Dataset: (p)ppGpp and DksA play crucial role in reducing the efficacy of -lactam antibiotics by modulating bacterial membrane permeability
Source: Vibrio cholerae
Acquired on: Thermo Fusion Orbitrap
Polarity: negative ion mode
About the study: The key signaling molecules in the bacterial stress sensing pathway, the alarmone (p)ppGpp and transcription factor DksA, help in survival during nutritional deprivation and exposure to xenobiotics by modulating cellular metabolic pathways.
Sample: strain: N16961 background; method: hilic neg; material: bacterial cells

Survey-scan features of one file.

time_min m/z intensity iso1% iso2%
20.36 344.7913 2.7e4 - -
20.36 236.9186 1.7e4 - -
20.36 444.7658 1.7e4 - -
20.39 101.0606 4.7e4 - -
20.39 326.8252 2.3e4 - -
20.39 310.8513 1.6e4 - -
20.39 426.7940 9.4e3 - -
20.39 542.7429 7.2e3 - -
20.39 564.7069 6.7e3 - -
20.39 153.0304 4.6e3 - -
20.42 230.8453 1.5e4 - -
20.42 238.8594 9.3e3 - -
20.42 580.6806 6.3e3 - -
20.42 146.0457 5.9e3 - -
20.42 394.7946 5.1e3 - -
20.45 468.7269 7.0e3 - -
20.45 246.8716 6.5e3 - -
20.45 372.7943 6.1e3 - -
20.45 227.9829 5.3e3 - -
20.45 336.8177 5.0e3 - -
20.45 243.0063 4.8e3 - -
20.48 172.0628 5.1e3 - -
20.48 271.2280 4.6e3 - -
20.51 114.9801 4.7e4 - -
20.51 134.9255 3.6e4 - -
20.51 212.8741 1.6e4 - -
20.51 212.9573 9.3e3 - -
20.51 542.6597 6.7e3 - -
20.54 312.7915 9.1e3 - -
20.54 392.7971 9.1e3 - -
20.54 92.9327 7.4e3 - -
20.54 516.7011 7.4e3 - -
20.57 232.8374 1.5e4 - -
20.57 169.8769 9.8e3 - -
20.57 428.7917 9.8e3 - -
20.57 384.7839 8.3e3 - -
20.57 506.7479 8.0e3 - -
20.57 484.7010 7.6e3 - -
20.57 446.7451 5.7e3 - -
20.57 414.8504 5.0e3 - -
20.60 228.8481 3.5e4 - -
20.60 442.7684 1.5e4 - -
20.60 136.9225 1.3e4 - -
20.60 346.7706 1.3e4 - -
20.60 458.7165 5.6e3 - -
20.60 354.8411 5.4e3 - -
20.60 298.8617 5.0e3 - -
20.63 135.9208 3.3e4 - -
20.63 346.7887 2.2e4 - -
20.63 272.8381 1.9e4 - -
20.63 400.7578 1.5e4 - -
20.63 384.7265 7.5e3 - -
20.63 386.7814 6.9e3 - -
20.63 618.6544 5.1e3 - -
20.63 458.6592 5.0e3 - -
20.63 594.6111 4.6e3 - -
20.63 430.7894 4.6e3 - -
20.66 518.6983 9.9e3 - -
20.66 520.6959 8.2e3 - -
20.66 520.6778 7.1e3 - -
20.66 500.7272 6.4e3 - -
20.66 550.6198 5.6e3 - -
20.66 558.6906 5.1e3 - -
20.66 508.7273 5.0e3 - -
20.66 444.6824 4.7e3 - -
20.68 116.9594 1.6e4 - -
20.68 446.7634 7.0e3 - -
20.68 558.6335 6.7e3 - -
20.68 484.7584 6.0e3 - -
20.68 542.7251 4.9e3 - -
20.71 310.7939 1.6e4 - -
20.71 330.8147 1.4e4 - -
20.71 348.7679 1.1e4 - -
20.71 482.7036 8.3e3 - -
20.71 143.9154 5.7e3 - -
20.71 238.9941 4.6e3 - -
20.74 246.8143 4.4e4 - -
20.74 304.7781 1.4e4 - -
20.74 502.7245 7.5e3 - -
20.74 134.9444 6.7e3 - -
20.77 90.9357 1.8e4 - -
20.77 302.7807 1.7e4 - -
20.77 294.8200 8.5e3 - -
20.77 288.8041 7.6e3 - -
20.77 386.7239 6.7e3 - -
20.77 556.6362 4.8e3 - -
20.80 248.8114 2.9e4 - -
20.80 161.9445 1.4e4 - -
20.80 220.8873 1.1e4 - -
20.80 452.6435 5.6e3 - -
20.80 360.7394 5.1e3 - -
20.83 159.9652 2.0e4 21 -
20.83 340.7729 5.9e3 - -
20.83 444.7478 5.1e3 - -
20.86 420.7213 1.9e4 - -
20.86 496.6513 8.0e3 - -
20.86 592.6312 6.6e3 - -
20.86 88.0038 5.2e3 - -
20.89 230.8403 2.2e4 - -
20.89 169.8769 9.5e3 - -
20.89 402.7558 9.2e3 - -
20.89 436.7526 8.5e3 - -
20.89 492.6565 7.6e3 - -
20.89 326.7390 5.9e3 - -
20.89 306.7755 5.9e3 - -
20.89 534.5891 4.8e3 - -
20.89 494.7111 4.7e3 - -
20.89 508.7459 4.6e3 - -
20.92 274.8355 8.9e3 - -
20.92 196.9834 4.6e3 - -
20.95 418.7240 1.4e4 - -
20.95 478.6796 8.7e3 - -
20.95 496.6333 6.8e3 - -
20.95 159.9922 4.7e3 - -
20.98 422.7187 1.0e4 - -
20.98 161.0454 4.8e3 - -
20.98 119.0249 4.7e3 - -
21.01 336.7782 1.0e4 - -
21.01 224.8242 1.0e4 - -
21.01 378.7110 9.3e3 - -
21.01 108.0215 7.6e3 - -
21.01 420.7787 6.9e3 - -
21.01 460.6566 5.8e3 - -
21.01 442.6853 5.0e3 - -
21.04 320.7469 2.8e4 - -
21.04 322.8015 8.0e3 - -
21.04 498.6306 5.7e3 - -
21.04 406.7447 5.4e3 - -
21.07 286.8069 1.0e4 - -
21.07 434.7553 7.8e3 - -
21.07 107.0249 6.2e3 - -
21.07 460.7140 6.2e3 - -
21.07 534.6462 5.8e3 - -
21.07 692.5221 5.1e3 - -
21.07 690.5251 5.0e3 - -
21.07 466.7295 4.6e3 - -
21.10 494.6538 1.1e4 - -
21.10 250.8090 9.7e3 - -
21.10 117.9546 9.2e3 - -
21.10 404.7470 9.1e3 - -
21.10 362.7368 6.3e3 - -
21.13 382.7000 6.8e3 - -
21.13 308.7675 6.3e3 - -
21.13 394.7368 5.4e3 - -
21.13 494.6361 5.1e3 - -
21.16 242.7955 9.5e3 - -
21.16 532.5625 5.3e3 - -
21.16 536.6430 5.1e3 - -
21.16 384.8835 4.8e3 - -
21.19 169.8769 9.0e3 - -
21.19 474.6904 5.8e3 - -
21.22 306.7702 1.5e4 - -
21.22 654.5473 4.7e3 - -
21.22 498.6487 4.7e3 - -
21.22 474.2217 4.7e3 - -
21.22 435.2696 4.6e3 - -
21.25 394.6794 1.2e4 - -
21.25 456.6325 1.0e4 - -
21.25 402.7495 7.5e3 - -
21.25 436.6693 6.7e3 - -
21.25 468.2475 5.5e3 - -
21.25 122.0358 4.6e3 - -
21.28 324.7415 1.3e4 - -
21.28 554.6101 8.1e3 - -
21.28 320.8042 7.7e3 - -
21.28 670.5212 5.2e3 - -
21.31 322.7441 3.1e4 - -
21.31 396.6767 1.8e4 - -
21.31 398.6741 1.3e4 - -
21.31 280.8876 9.9e3 - -
21.31 376.7134 8.5e3 - -
21.31 398.7314 6.7e3 - -
21.31 446.7633 4.6e3 - -
21.33 566.5894 7.1e3 - -
21.33 85.0293 5.5e3 - -
21.33 570.5666 4.8e3 - -
21.33 100.9645 4.7e3 - -
21.36 472.6066 1.6e4 - -
21.36 378.7052 5.6e3 - -
21.39 304.7729 1.3e4 - -
21.39 552.6132 8.3e3 - -
21.39 376.6841 5.9e3 - -
21.39 434.6719 5.6e3 - -
21.39 586.5297 4.6e3 - -
21.42 470.6668 6.6e3 - -
21.42 132.0566 6.2e3 - -
21.42 145.1131 5.1e3 - -
21.45 470.6093 1.8e4 - -
21.45 178.8418 7.4e3 - -
21.45 306.8535 6.1e3 - -
21.45 658.4665 6.1e3 - -
21.45 450.6461 5.4e3 - -
21.45 110.0246 4.8e3 - -
21.48 466.5914 7.4e3 - -
21.48 618.4747 7.1e3 - -
21.48 664.4555 6.0e3 - -
21.48 194.9059 5.3e3 - -
21.51 480.6771 5.8e3 - -
21.51 452.6438 5.5e3 - -
21.54 444.6251 6.5e3 - -
21.54 400.6715 5.3e3 - -
21.54 646.4966 4.9e3 - -
21.57 240.7982 2.3e4 - -
21.57 257.2399 6.2e3 - -
21.57 668.4778 6.0e3 - -
21.60 548.5367 7.2e3 - -
21.60 572.5641 5.3e3 - -
21.60 458.6300 5.2e3 - -
21.60 207.1391 5.0e3 - -
21.60 644.5000 4.9e3 - -
21.60 178.8424 4.9e3 - -
21.63 572.5816 5.2e3 - -
21.63 154.9472 5.2e3 - -
21.63 520.6776 4.9e3 - -
21.63 566.5895 4.7e3 - -
21.66 568.5865 8.6e3 - -
21.66 169.8770 8.5e3 - -
21.66 570.5839 8.4e3 - -
21.66 232.9790 5.1e3 - -
21.66 110.0358 4.6e3 - -
21.69 474.6040 8.6e3 - -
21.69 450.6170 7.3e3 - -
21.69 598.4814 6.2e3 - -
21.69 666.4807 5.1e3 - -
21.69 630.5220 4.9e3 - -
21.72 380.7026 9.1e3 - -
21.72 284.8063 4.9e3 - -
21.75 528.5680 1.1e4 - -
21.75 542.5448 5.6e3 - -
21.75 544.5994 4.6e3 - -
21.78 74.9617 6.5e3 - -
21.78 540.5207 6.4e3 - -
21.78 101.9807 6.4e3 - -
21.78 532.5627 6.1e3 - -
21.78 414.8505 5.0e3 - -
21.81 544.5420 1.3e4 - -
21.81 524.5491 6.3e3 - -
21.81 132.9542 5.5e3 - -
21.84 538.5256 9.8e3 - -
21.84 232.9248 5.2e3 - -
21.84 586.5286 4.7e3 - -
21.84 432.6535 4.7e3 - -
21.87 454.6349 1.0e4 - -
21.87 698.3991 6.1e3 - -
21.87 594.4874 6.0e3 - -
21.87 154.0369 5.5e3 - -
21.87 258.8405 4.9e3 - -
21.90 142.0508 4.7e3 - -
21.93 201.8020 1.0e4 - -
21.93 193.8156 6.5e3 - -
21.93 622.4692 6.4e3 - -
21.93 459.0425 5.9e3 - -
21.93 93.0092 5.1e3 - -
21.93 736.3927 4.9e3 - -
21.96 199.8050 4.8e4 - -
21.96 446.6223 1.0e4 - -
21.98 354.8202 7.4e3 - -
21.98 143.9154 5.2e3 - -
21.98 219.1755 4.8e3 - -
22.01 178.8420 4.6e3 - -
22.04 256.8431 8.6e3 - -
22.04 85.0293 7.3e3 - -
22.04 828.2943 5.0e3 - -
22.04 768.3368 4.9e3 - -
22.07 298.1565 5.2e3 - -
22.10 206.8790 5.1e3 - -
22.10 810.3241 4.7e3 - -
22.10 370.9913 4.6e3 - -
22.13 414.7056 7.3e3 - -
22.16 144.9543 5.5e3 - -
22.16 127.0147 4.8e3 - -
22.19 119.9468 3.6e4 - -
22.19 370.8515 6.0e3 - -
22.19 127.0763 5.2e3 - -
22.19 266.8719 5.1e3 - -
22.19 598.4805 4.8e3 - -
22.22 826.2980 5.9e3 - -
22.22 664.4555 5.4e3 - -
22.22 258.8588 5.3e3 - -
22.22 136.0403 4.7e3 - -
22.25 159.9922 4.9e3 - -
22.25 414.8506 4.7e3 - -
22.31 782.2847 4.9e3 - -
22.34 169.8770 6.7e3 - -
22.37 736.3921 4.8e3 - -
22.40 187.0975 5.1e3 - -
22.40 85.9994 4.9e3 - -
22.40 470.5798 4.8e3 - -
22.43 125.9287 5.0e3 - -
22.49 538.5237 9.0e3 - -
22.52 358.8334 4.8e3 - -
22.52 330.7758 4.7e3 - -
22.58 173.5507 6.0e3 - -
22.58 298.1566 5.6e3 - -
22.58 206.1632 5.6e3 - -
22.58 511.5760 4.6e3 - -
22.63 552.4976 5.1e3 - -
22.84 548.5366 4.7e3 - -
